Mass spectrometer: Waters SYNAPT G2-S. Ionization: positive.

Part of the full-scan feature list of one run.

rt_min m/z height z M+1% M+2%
1.20 663.4524 6.1e5 1 42 -
1.20 721.5051 5.9e5 1 43 9
1.20 701.4083 2.4e5 1 40 -
1.20 607.3896 6.2e4 1 39 -
1.20 750.5201 1.8e4 - - -
1.20 809.5364 1.7e4 - - -
1.26 430.2431 4.3e5 - - -
1.26 267.2106 1.3e4 - - -
1.35 385.2730 1.7e5 - - -
1.35 119.0860 7.5e4 - - -
1.35 567.3278 3.5e4 - - -
1.35 547.3591 3.0e4 - - -
1.35 635.4118 2.1e4 - - -
1.35 577.3689 1.7e4 - - -
1.35 533.3450 1.5e4 - - -
1.41 444.3827 9.7e4 - - -
1.41 637.3904 5.7e4 - - -
1.41 767.4894 5.7e4 - - -
1.41 445.2916 3.0e4 - - -
1.41 441.1298 1.6e4 - - -
1.49 165.0485 6.8e4 - - -
1.49 282.2787 2.6e4 - - -
1.56 133.0767 3.4e5 - - -
1.56 769.5438 7.0e4 - - -
1.62 304.2996 1.6e5 1 19 -
1.62 284.3308 1.2e5 - - -
1.70 806.5683 6.4e6 - - -
1.70 844.5234 8.9e5 - - -
1.70 842.5035 4.9e4 1 52 -
1.77 778.5365 2.3e5 - - -
1.77 792.5513 6.4e4 1 43 -
1.77 768.5512 5.8e4 - - -
1.77 794.5658 2.7e4 - - -
1.77 125.0002 2.2e4 - - -
1.77 744.5511 1.2e4 1 44 -
1.85 496.3395 6.5e6 - - -
1.85 184.0736 5.7e5 1 5 -
1.85 478.3284 3.6e5 - - -
1.85 478.2613 1.5e5 - - -
1.85 502.3280 9.2e4 1 27 -
1.85 504.3432 5.4e4 - - -
1.85 550.3281 3.4e4 - - -
1.85 385.2732 3.0e4 - - -
1.85 673.3392 2.9e4 - - -
1.85 353.2473 2.7e4 - - -
1.85 599.5019 2.7e4 - - -
1.85 623.5021 2.7e4 - - -
1.85 761.3909 2.5e4 - - -
1.85 808.5100 1.3e4 - - -
1.85 536.2981 9.5e3 - - -
1.91 128.0625 9.9e3 - - -
2.00 480.2773 2.3e6 1 27 -
2.00 462.2665 1.3e6 1 26 -
2.00 337.2523 1.8e5 1 24 -
2.00 497.3027 1.0e5 - - -
2.00 355.2628 8.3e4 - - -
2.00 552.2377 7.2e4 1 25 -
2.00 319.2419 5.6e4 - - -
2.00 450.2665 5.0e4 1 26 -
2.00 515.3131 5.0e4 - - -
2.00 126.0224 3.9e4 - - -
2.00 688.3434 2.8e4 - - -
2.00 514.2829 2.5e4 - - -
2.00 644.3749 2.1e4 1 33 -
2.00 536.2631 1.7e4 - - -
2.00 590.1941 1.6e4 - - -
2.00 209.1326 1.3e4 - - -
2.00 574.2192 1.2e4 - - -
2.00 223.1482 1.2e4 - - -
2.00 159.1172 1.1e4 - - -
2.00 208.0638 1.1e4 - - -
2.00 199.1483 9.7e3 - - -
2.06 664.3440 2.0e4 1 34 12
2.12 123.0559 2.7e5 1 6 -
2.20 453.2090 1.5e4 - - -
2.20 409.1826 1.2e4 1 27 -
2.26 585.2874 2.2e4 - - -
2.26 541.2608 2.0e4 - - -
2.26 136.0398 1.1e4 - - -
2.26 153.0669 1.0e4 - - -
2.35 250.0935 1.4e5 1 13 1
2.35 136.0623 8.2e4 1 6 -
2.35 844.5229 3.2e4 1 49 -
2.35 820.5225 2.1e4 1 50 -
2.35 717.3643 2.1e4 1 37 -
2.35 761.3908 1.9e4 1 27 -
2.35 673.3386 1.9e4 - - -
2.35 267.1451 1.7e4 1 18 -
2.41 796.5222 2.6e4 1 46 -
2.41 805.4173 1.7e4 1 43 -
2.41 849.4433 1.3e4 - - -
2.49 167.0928 3.0e4 1 14 -
2.55 285.0980 1.6e4 1 20 -
2.61 538.2794 1.3e5 1 27 9
2.61 536.2436 5.3e4 1 29 15
2.61 520.2690 3.0e4 1 28 11
2.61 632.4038 2.2e4 1 36 -
2.61 484.2483 1.1e4 1 35 -
2.61 502.2585 1.0e4 1 34 -
2.61 448.3416 9.8e3 1 38 -
2.61 411.2294 9.6e3 1 27 -
2.70 462.2668 3.6e6 1 27 8
2.70 554.2539 9.1e5 1 26 13
2.70 806.5676 5.5e5 1 46 24
2.70 337.2526 4.0e5 1 23 3
2.70 782.5674 3.3e5 1 43 -
2.70 319.2420 1.2e5 1 24 3
2.70 574.3510 1.2e5 1 31 9
2.70 832.5824 7.4e4 1 45 -
2.70 804.5514 5.9e4 - - -
2.70 209.1326 5.8e4 1 18 -
2.70 830.5666 5.0e4 - - -
2.70 227.1433 2.9e4 1 15 -
2.70 429.2396 2.8e4 1 25 11
2.70 518.2332 1.5e4 1 34 17
2.70 616.3443 1.5e4 1 29 -
2.70 413.2654 1.5e4 1 26 -
2.70 199.1484 1.2e4 1 17 -
2.70 179.0854 1.2e4 - - -
2.70 183.1170 1.2e4 1 20 -
2.70 211.1482 1.1e4 1 18 -
2.70 165.0701 1.1e4 - - -
2.70 141.0704 1.1e4 - - -
2.70 208.0640 1.1e4 - - -
2.70 293.2259 1.0e4 1 25 -
2.70 128.0626 1.0e4 - - -
2.70 612.3067 1.0e4 1 38 21
2.70 420.2196 1.0e4 1 31 -
2.70 352.1573 9.6e3 1 24 -
2.84 796.5236 2.3e4 1 47 -
2.84 465.2837 2.0e4 1 30 -
3.05 137.0463 1.6e4 - - -
3.25 544.3387 3.7e5 1 27 20
3.25 568.3387 3.2e5 1 29 9
3.25 506.3591 1.3e4 1 31 -
3.25 550.3278 1.1e4 1 33 -
3.25 526.3278 1.0e4 1 28 -
3.34 524.3699 4.9e5 1 25 4
3.40 520.3388 8.7e5 1 26 -
3.40 522.3538 4.0e5 1 24 -
3.40 184.0736 1.1e5 1 5 -
3.40 104.1076 3.8e4 1 6 -
3.40 510.3540 2.0e4 1 25 -
3.40 502.3277 2.0e4 1 31 -
3.48 496.3391 2.5e6 1 24 4
3.48 498.2875 1.4e5 1 27 8
3.48 478.3282 6.4e4 1 26 6
3.48 497.3029 3.6e4 - - -
3.48 552.2379 2.6e4 1 30 -
3.48 450.2664 1.7e4 1 27 -
3.48 515.3128 1.6e4 1 36 -
3.54 494.3231 5.3e4 1 27 -
3.69 502.2914 4.1e4 1 28 11
3.69 526.2918 2.3e4 1 32 12
3.69 482.3228 1.8e4 1 22 -
3.69 540.2471 1.0e4 1 34 -
3.83 480.3081 1.5e4 1 28 -
3.97 136.0624 2.4e5 1 6 -
3.97 268.1040 2.2e5 1 11 1
3.97 454.2921 2.0e4 1 20 -
3.97 492.2470 1.2e4 1 19 -
3.97 313.2733 1.2e4 1 23 -
4.04 534.2946 5.2e5 1 23 9
4.04 558.2944 1.9e5 1 25 -
4.04 562.3253 1.6e5 1 24 10
4.04 518.3208 1.4e5 1 24 -
4.04 560.3087 1.2e5 1 25 -
4.04 606.2943 1.2e5 1 30 16
4.04 582.2943 1.0e5 1 27 23
4.04 542.3213 6.1e4 1 30 -
4.04 590.3204 2.8e4 1 33 16
4.04 566.3207 2.7e4 1 31 -
4.04 459.2477 1.4e4 - - -
4.04 475.2212 1.4e4 1 20 -
4.04 532.2785 1.2e4 1 31 -
4.04 113.0350 9.7e3 - - -
4.04 580.2788 9.5e3 1 36 -
4.10 592.2096 1.8e5 1 26 20
4.10 576.2356 1.2e5 1 27 14
4.10 560.2614 1.8e4 1 33 13
4.10 547.3554 1.8e4 - - -
4.18 302.1959 1.1e4 - - -
4.24 574.3503 1.2e4 1 36 -
4.32 462.2666 1.9e6 1 26 -
4.32 209.1324 3.0e4 1 17 -
4.32 465.2686 2.1e4 1 21 -
4.47 137.0464 2.2e6 1 5 -
4.47 652.3358 5.6e4 1 36 13
4.47 119.0357 5.6e4 1 5 -
4.47 110.0354 4.9e4 1 5 -
4.47 516.3000 1.0e4 1 28 -
4.53 532.2785 1.2e4 - - -
4.73 304.2997 3.4e4 1 22 -
4.82 333.3343 1.5e4 1 16 -
4.88 570.2812 7.2e4 1 28 10
4.88 552.2708 1.5e4 1 33 -
4.88 608.2361 1.4e4 1 30 -
4.88 759.2204 1.0e4 - - -
4.88 385.2729 1.0e4 1 27 -
4.96 240.1021 3.5e5 1 14 1
4.96 160.0760 5.6e4 - - -
4.96 268.1039 2.7e4 1 14 -
4.96 136.0623 2.5e4 - - -
5.02 166.0728 2.1e4 - - -
5.02 574.3509 1.9e4 1 32 14
5.02 391.2836 1.9e4 - - -
5.02 632.4035 1.6e4 1 36 -
5.02 152.0573 1.6e4 - - -
5.02 526.3124 1.5e4 1 26 -
5.08 546.2814 2.7e4 1 30 14
5.08 260.1855 2.3e4 1 18 -
5.08 832.2380 1.1e4 1 80 -
5.16 377.1451 1.5e5 1 17 3
5.16 353.2471 4.3e4 - - -
5.16 246.1812 2.0e4 - - -
5.16 371.2575 1.9e4 - - -
5.16 445.2336 1.5e4 - - -
5.16 335.2362 1.4e4 - - -
5.16 126.0668 1.3e4 - - -
5.16 399.1266 1.2e4 - - -
5.16 687.3135 9.4e3 1 27 -
5.16 226.1801 9.4e3 - - -
5.22 415.1008 4.5e4 1 18 9
5.31 447.2497 8.7e4 1 23 10
5.31 534.2947 3.0e4 1 27 -
5.31 558.2945 1.1e4 - - -
5.37 603.2914 2.3e5 1 29 10
5.37 341.3048 1.9e5 1 20 3
5.37 583.3228 1.3e5 1 27 5
5.37 565.3122 1.1e5 1 29 7
5.37 659.2572 7.5e4 1 28 27
5.37 639.2884 6.4e4 1 27 11
5.37 361.2731 6.3e4 1 23 -
5.37 621.3012 4.0e4 1 27 -
5.37 623.3146 3.6e4 1 29 -
5.37 643.2835 3.5e4 1 33 21
5.37 585.2811 2.2e4 1 37 19
5.37 269.2261 2.1e4 1 22 -
5.37 664.3436 1.1e4 1 34 -
5.37 677.2443 1.0e4 - - -
5.37 287.2364 1.0e4 - - -
5.37 697.2132 1.0e4 - - -
5.45 316.2116 3.9e4 1 18 -
5.51 339.2891 3.3e4 1 20 -
5.51 581.3073 2.2e4 1 33 -
5.51 563.2964 1.7e4 - - -
5.51 637.2728 1.3e4 - - -
5.65 332.3309 6.1e4 - - -
5.65 138.0550 1.1e4 - - -
5.72 313.2737 6.1e4 1 22 -
5.72 555.2912 3.1e4 - - -
5.72 537.2810 3.0e4 - - -
5.72 611.2571 2.1e4 - - -
5.72 595.2832 1.1e4 1 38 -
5.80 246.1702 1.1e5 1 15 3
5.80 207.1130 4.4e4 1 12 -
5.86 355.2630 9.2e5 1 23 3
5.86 373.2732 1.5e5 1 23 3
5.86 447.2494 8.7e4 1 25 -
5.86 431.2760 3.8e4 1 26 -
5.86 426.3201 9.5e3 1 33 -
5.94 187.0968 1.1e4 - - -
6.06 412.2841 1.3e4 1 25 -
6.06 164.0570 1.0e4 - - -
6.14 570.2812 5.1e4 1 32 11
6.14 290.1596 4.2e4 1 15 -
6.14 173.1288 3.1e4 1 10 -
6.14 664.2687 3.1e4 1 34 14
6.14 648.2946 1.7e4 1 32 -
6.14 645.3305 1.7e4 1 37 29
6.14 608.2367 1.3e4 1 32 -
6.14 626.3129 9.6e3 1 31 8
6.20 546.2816 3.5e4 1 27 19
6.20 526.3128 1.7e4 - - -
6.28 137.0465 2.8e6 1 5 -
6.28 603.2917 1.1e5 1 29 9
6.28 341.3049 8.4e4 1 21 3
6.28 119.0358 6.7e4 1 6 -
6.28 583.3230 6.6e4 1 27 -
6.28 110.0355 5.8e4 1 4 -
6.28 565.3126 5.0e4 1 27 -
6.28 361.2731 2.9e4 1 25 -
6.28 659.2576 2.5e4 1 28 -
6.28 621.3010 2.1e4 1 34 -
6.28 639.2882 1.9e4 1 27 -
6.28 643.2838 1.9e4 1 36 25
6.28 623.3145 1.7e4 1 27 -
6.28 246.1810 1.6e4 - - -
6.28 585.2808 1.2e4 1 33 -
6.28 269.2263 1.0e4 - - -
6.28 661.2667 9.9e3 1 30 -
6.34 307.0441 1.8e6 1 10 7
6.34 291.0700 4.2e5 1 10 1
6.34 559.1497 2.1e5 1 23 4
6.34 159.0282 1.3e5 1 6 -
6.34 175.0021 9.2e4 1 5 7
6.34 843.1943 1.2e4 - - -
6.43 329.0257 1.2e4 1 11 9
6.43 313.2732 1.2e4 1 18 -
6.43 344.9993 1.0e4 1 12 15
6.43 305.1602 1.0e4 - - -
6.49 232.1544 1.1e5 1 11 2
6.49 173.0809 1.3e4 1 9 -
6.63 120.0813 3.6e5 1 8 -
6.63 338.1895 5.0e4 1 20 6
6.63 103.0548 4.5e4 1 9 -
6.63 150.0778 2.3e4 - - -
6.63 282.1197 1.6e4 1 20 -
6.63 166.0868 1.2e4 - - -
6.63 595.3474 1.1e4 1 41 -
6.63 185.0984 1.1e4 1 19 -
6.69 462.2665 1.8e5 1 25 -
6.69 382.1790 7.8e4 1 19 7
6.69 480.2767 3.2e4 1 27 -
6.69 536.2413 1.6e4 - - -
6.69 337.2523 1.6e4 1 25 -
6.69 554.2529 1.2e4 1 34 18
6.69 645.3310 1.0e4 - - -
6.69 520.2686 1.0e4 1 25 -
6.77 188.0709 2.5e5 1 11 -
6.77 146.0606 1.5e5 1 9 -
6.77 420.1347 1.1e5 1 19 11
6.77 118.0656 5.2e4 1 8 -
6.77 144.0813 4.8e4 1 11 -
6.77 170.0603 2.1e4 - - -
6.77 404.1607 1.7e4 1 22 -
6.77 159.0920 1.5e4 1 11 -
6.83 158.1181 1.7e6 1 7 -
6.83 196.0737 8.3e4 1 8 7
6.83 337.2095 4.7e4 - - -
6.83 180.1001 3.1e4 1 9 -
6.97 377.0950 1.3e4 - - -
6.97 638.1936 9.5e3 1 41 55
6.97 278.1318 9.4e3 1 28 -
7.04 244.0793 2.2e5 1 8 -
7.04 260.0528 2.7e4 - - -
7.04 138.0551 2.7e4 1 9 -
7.04 276.1804 2.4e4 1 17 -
7.04 246.1811 2.1e4 1 14 -
7.04 593.3314 1.8e4 1 35 -
7.04 301.2161 1.3e4 - - -
7.04 226.0685 1.3e4 - - -
7.04 322.0818 1.1e4 - - -
7.04 357.2491 1.1e4 1 18 -
7.04 534.2943 1.1e4 1 29 -
7.12 153.0412 8.8e4 1 6 -
7.12 228.9525 3.1e4 - - -
7.12 136.0146 2.7e4 - - -
7.12 323.1944 1.3e4 - - -
7.12 110.0354 1.3e4 - - -
7.12 246.1338 1.1e4 - - -
7.12 251.0091 9.9e3 - - -
7.18 144.1025 1.3e6 - - -
7.18 182.0583 3.7e5 1 7 6
7.18 309.1785 3.0e5 - - -
7.18 166.0844 1.8e5 - - -
7.18 344.0660 1.1e4 - - -
7.26 283.1626 4.5e4 1 12 -
7.26 301.1431 1.7e4 - - -
7.32 118.0870 9.7e5 1 5 -
7.32 156.0428 3.5e5 1 5 6
7.32 140.0689 2.2e5 1 5 1
7.32 257.1475 1.8e5 1 10 1
7.32 218.1390 4.3e4 1 11 -
7.32 216.0547 3.0e4 - - -
7.32 112.0528 2.8e4 1 5 7
7.32 322.0550 2.7e4 - - -
7.32 273.1211 1.1e4 - - -
7.46 310.1283 9.7e3 - - -
7.52 167.0489 5.6e4 - - -
7.60 104.1077 2.4e5 - - -
7.79 773.0753 1.2e5 1 17 27
7.79 126.0226 1.1e5 1 3 5
7.79 413.9994 4.8e4 1 8 17
7.79 288.9847 3.0e4 1 6 -
7.79 200.1219 1.9e4 - - -
7.79 108.0121 1.8e4 - - -
7.79 141.0484 1.3e4 1 10 -
7.79 539.0193 1.2e4 - - -
7.88 163.9694 1.4e4 - - -
8.08 138.0556 1.8e5 1 7 1
8.08 262.1650 1.7e5 1 11 -
8.08 120.1025 7.1e4 1 6 -
8.08 102.0919 3.2e4 - - -
8.14 144.0483 3.2e4 - - -
8.14 122.0718 2.9e4 - - -
8.14 201.9340 1.7e4 - - -
8.14 364.9038 1.0e4 - - -
8.22 204.1233 1.8e5 1 9 -
8.22 136.0763 8.2e4 1 9 -
8.22 119.0496 6.5e4 1 8 -
8.22 123.0445 4.6e4 1 7 -
8.22 147.0445 3.9e4 - - -
8.22 165.0550 3.0e4 1 10 -
8.22 145.0499 2.1e4 - - -
8.22 261.0483 1.3e4 - - -
8.22 182.0812 1.1e4 - - -
8.22 160.0972 9.9e3 - - -
8.22 118.0655 9.6e3 - - -
8.28 357.2492 3.4e4 1 20 -
